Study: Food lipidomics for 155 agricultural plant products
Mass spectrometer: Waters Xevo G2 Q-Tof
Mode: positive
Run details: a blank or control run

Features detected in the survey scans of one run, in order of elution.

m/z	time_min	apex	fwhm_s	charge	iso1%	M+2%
847.300	7.00	1.4e3	5	-	-	-
846.295	7.00	1.6e3	4	-	-	-
849.297	7.01	8.8e2	4	1	37	-
170.128	7.04	1.6e3	2	-	-	-
391.275	7.04	8.4e2	3	-	-	-
147.932	7.08	1.3e3	11	-	-	-
169.133	7.10	8.3e2	9	-	-	-
171.147	7.15	7.6e2	3	-	-	-
169.134	7.18	9.3e2	4	-	-	-
427.374	7.21	7.0e2	2	-	-	-
147.932	7.24	1.2e3	10	-	-	-
149.931	7.26	1.1e3	16	-	-	-
981.284	7.29	1.6e3	4	-	-	-
980.278	7.29	1.4e3	4	-	-	-
982.264	7.29	7.1e2	2	-	-	-
983.281	7.30	9.8e2	4	-	-	-
139.126	7.32	7.4e2	3	-	-	-
167.032	7.33	6.9e2	1	-	-	-
190.958	7.34	1.2e3	26	-	-	-
169.134	7.36	1.4e3	4	-	-	-
920.305	7.39	1.7e3	4	-	-	-
922.318	7.40	1.3e3	2	-	-	-
169.131	7.40	8.6e2	4	-	-	-
921.306	7.41	1.2e3	5	-	-	-
151.124	7.41	9.8e2	1	-	-	-
151.124	7.42	7.9e2	1	-	-	-
169.136	7.43	1.3e3	1	-	-	-
149.931	7.44	1.6e3	3	-	-	-
188.959	7.44	1.2e3	19	-	-	-
190.959	7.44	1.2e3	5	-	-	-
301.219	7.44	8.6e2	2	-	-	-
766.691	7.55	7.9e2	5	-	-	-
149.934	7.58	8.8e2	2	-	-	-
149.024	7.59	1.0e3	7	-	-	-
188.956	7.59	8.8e2	5	-	-	-
147.932	7.60	1.4e3	13	-	-	-
301.215	7.60	7.1e2	3	-	-	-
190.956	7.61	1.3e3	1	-	-	-
171.149	7.61	1.0e3	2	-	-	-
169.134	7.62	9.2e2	10	-	-	-
754.693	7.62	7.1e2	2	-	-	-
170.129	7.62	1.5e3	8	-	-	-
754.684	7.64	8.9e2	3	-	-	-
1057.292	7.66	8.2e2	4	-	-	-
1055.304	7.67	8.8e2	2	-	-	-
1056.294	7.68	1.2e3	4	-	-	-
1054.280	7.68	9.0e2	2	1	102	-
1054.296	7.68	1.1e3	5	-	-	-
427.368	7.68	7.5e2	2	-	-	-
754.672	7.70	7.0e2	2	1	48	-
190.958	7.70	1.4e3	7	-	-	-
392.286	7.72	6.9e2	5	-	-	-
780.703	7.75	9.6e2	4	1	48	-
171.149	7.76	7.0e2	3	-	-	-
996.319	7.78	1.3e3	3	-	-	-
190.959	7.78	1.2e3	3	-	-	-
167.036	7.79	6.8e2	6	-	-	-
188.958	7.79	1.3e3	8	-	-	-
149.932	7.79	1.2e3	9	-	-	-
994.322	7.79	1.0e3	4	1	98	94
301.219	7.80	7.4e2	3	-	-	-
169.135	7.83	9.3e2	7	-	-	-
149.933	7.84	1.1e3	6	-	-	-
769.708	7.86	7.3e2	2	-	-	-
171.150	7.89	7.7e2	4	-	-	-
170.130	7.90	1.4e3	19	-	-	-
391.274	7.91	1.8e3	2	1	28	-
768.707	7.91	1.3e3	8	1	53	17
427.377	7.92	6.8e2	2	-	-	-
190.961	7.93	1.1e3	2	-	-	-
794.720	7.94	1.6e3	4	-	-	-
169.131	7.96	1.3e3	2	-	-	-
183.142	7.97	9.5e2	2	-	-	-
171.148	7.97	8.4e2	2	-	-	-
795.718	7.98	8.7e2	6	-	-	-
782.738	7.99	7.1e2	2	-	-	-
301.217	8.00	7.6e2	5	-	-	-
427.366	8.00	6.9e2	4	-	-	-
149.932	8.02	1.5e3	7	-	-	-
171.152	8.02	7.9e2	2	-	-	-
169.137	8.04	1.2e3	2	-	-	-
149.027	8.04	7.6e2	2	-	-	-
782.726	8.06	1.7e3	4	-	-	-
190.958	8.06	1.1e3	15	-	-	-
782.716	8.06	1.6e3	7	-	-	-
1128.319	8.06	7.3e2	3	-	-	-
1130.336	8.07	7.2e2	3	-	-	-
1129.309	8.07	9.3e2	5	-	-	-
1131.364	8.09	7.2e2	1	-	-	-
170.128	8.09	1.3e3	2	-	-	-
190.960	8.09	7.7e2	2	-	-	-
820.734	8.10	9.5e2	6	-	-	-
147.932	8.10	1.4e3	21	-	-	-
808.726	8.11	9.0e2	3	-	-	-
1070.345	8.12	7.0e2	2	-	-	-
821.739	8.14	7.5e2	7	-	-	-
783.717	8.14	7.3e2	7	-	-	-
190.958	8.14	8.1e2	1	-	-	-
149.930	8.15	8.9e2	1	-	-	-
1068.352	8.15	7.4e2	3	-	-	-
301.216	8.15	6.8e2	9	-	-	-
809.737	8.15	9.3e2	6	-	-	-
820.742	8.15	7.1e2	2	-	-	-
808.734	8.18	1.5e3	10	-	-	-
834.744	8.21	8.2e2	2	-	-	-
170.129	8.21	1.2e3	9	-	-	-
427.385	8.21	7.9e2	3	-	-	-
188.959	8.22	1.1e3	14	-	-	-
149.931	8.24	1.2e3	6	-	-	-
170.131	8.25	1.4e3	4	-	-	-
796.739	8.25	1.5e3	4	-	-	-
169.134	8.25	1.1e3	28	-	-	-
837.769	8.29	8.7e2	2	-	-	-
836.783	8.30	8.9e2	1	-	-	-
834.757	8.30	7.9e2	3	-	-	-
796.731	8.31	2.1e3	7	-	-	-
391.288	8.31	1.8e3	2	-	-	-
190.959	8.34	1.4e3	2	-	-	-
797.743	8.34	1.4e3	5	-	-	-
149.928	8.35	7.8e2	4	-	-	-
170.129	8.36	1.3e3	9	1	18	-
810.748	8.39	8.7e2	4	-	-	-
823.760	8.40	1.1e3	3	1	54	-
149.026	8.42	7.5e2	2	-	-	-
147.929	8.43	1.4e3	2	-	-	-
822.752	8.43	2.4e3	8	1	62	24
149.932	8.43	1.3e3	12	-	-	-
864.794	8.43	8.5e2	1	-	-	-
183.148	8.44	8.1e2	2	-	-	-
392.282	8.45	8.7e2	1	-	-	-
823.760	8.46	1.1e3	2	-	-	-
1204.347	8.46	7.1e2	2	-	-	-
279.156	8.46	7.0e2	3	-	-	-
810.751	8.47	1.9e3	6	-	-	-
427.376	8.47	7.5e2	7	-	-	-
811.750	8.49	8.6e2	2	-	-	-
149.023	8.50	8.8e2	8	-	-	-
170.128	8.50	1.6e3	8	-	-	-
848.769	8.52	1.5e3	6	1	68	-
1144.373	8.52	7.4e2	4	1	59	-
149.928	8.54	9.4e2	3	-	-	-
811.762	8.55	1.0e3	8	1	34	-
874.792	8.56	1.0e3	6	-	-	-
391.284	8.60	2.2e3	26	-	-	-
836.771	8.61	1.5e3	7	-	-	-
190.958	8.61	1.3e3	8	-	-	-
875.791	8.61	7.8e2	8	-	-	-
878.815	8.61	7.0e2	3	-	-	-
170.130	8.62	1.4e3	8	-	-	-
139.123	8.62	7.5e2	3	-	-	-
900.786	8.64	8.1e2	3	-	-	-
183.145	8.66	1.0e3	2	-	-	-
900.798	8.67	7.0e2	4	-	-	-
836.779	8.69	8.8e2	4	-	-	-
810.759	8.69	7.1e2	3	1	21	-
265.142	8.71	7.0e2	2	-	-	-
301.215	8.72	6.8e2	4	-	-	-
147.932	8.73	1.6e3	21	-	-	-
170.130	8.74	1.5e3	18	-	-	-
850.795	8.74	6.8e2	4	-	-	-
188.959	8.75	1.2e3	9	-	-	-
866.803	8.76	7.0e2	6	-	-	-
149.021	8.77	1.1e3	3	-	-	-
865.800	8.77	7.1e2	5	-	-	-
149.935	8.77	7.4e2	3	-	-	-
824.771	8.78	2.4e3	5	1	55	16
169.133	8.79	1.1e3	7	-	-	-
190.959	8.81	1.1e3	3	-	-	-
149.932	8.82	1.3e3	21	-	-	-
427.381	8.82	8.0e2	4	-	-	-
851.787	8.83	1.1e3	4	-	-	-
1278.387	8.83	8.4e2	1	-	-	-
149.025	8.84	9.0e2	2	-	-	-
850.785	8.85	1.8e3	7	-	-	-
279.159	8.87	7.1e2	6	-	-	-
190.959	8.87	1.1e3	1	-	-	-
188.959	8.87	7.9e2	3	-	-	-
838.776	8.87	7.0e2	4	-	-	-
169.135	8.89	1.0e3	4	-	-	-
876.798	8.90	1.6e3	4	-	-	-
876.809	8.92	1.2e3	5	-	-	-
877.807	8.92	1.2e3	4	1	33	-
903.806	8.93	9.2e2	3	-	-	-
902.815	8.94	1.1e3	2	1	69	-
219.178	8.96	7.9e2	2	-	-	-
171.153	8.97	1.4e3	1	-	-	-
170.129	8.97	1.4e3	12	-	-	-
188.958	8.97	9.0e2	5	-	-	-
392.283	8.97	7.0e2	3	-	-	-
391.284	9.00	2.4e3	53	-	-	-
902.808	9.00	7.2e2	1	-	-	-
301.217	9.00	6.8e2	10	-	-	-
169.135	9.04	1.2e3	11	-	-	-
149.023	9.04	8.6e2	4	-	-	-
188.956	9.04	8.9e2	2	-	-	-
190.958	9.07	1.1e3	9	-	-	-
188.960	9.08	1.5e3	14	-	-	-
151.118	9.10	7.7e2	2	-	-	-
169.137	9.11	8.9e2	2	-	-	-
171.150	9.13	7.2e2	4	-	-	-
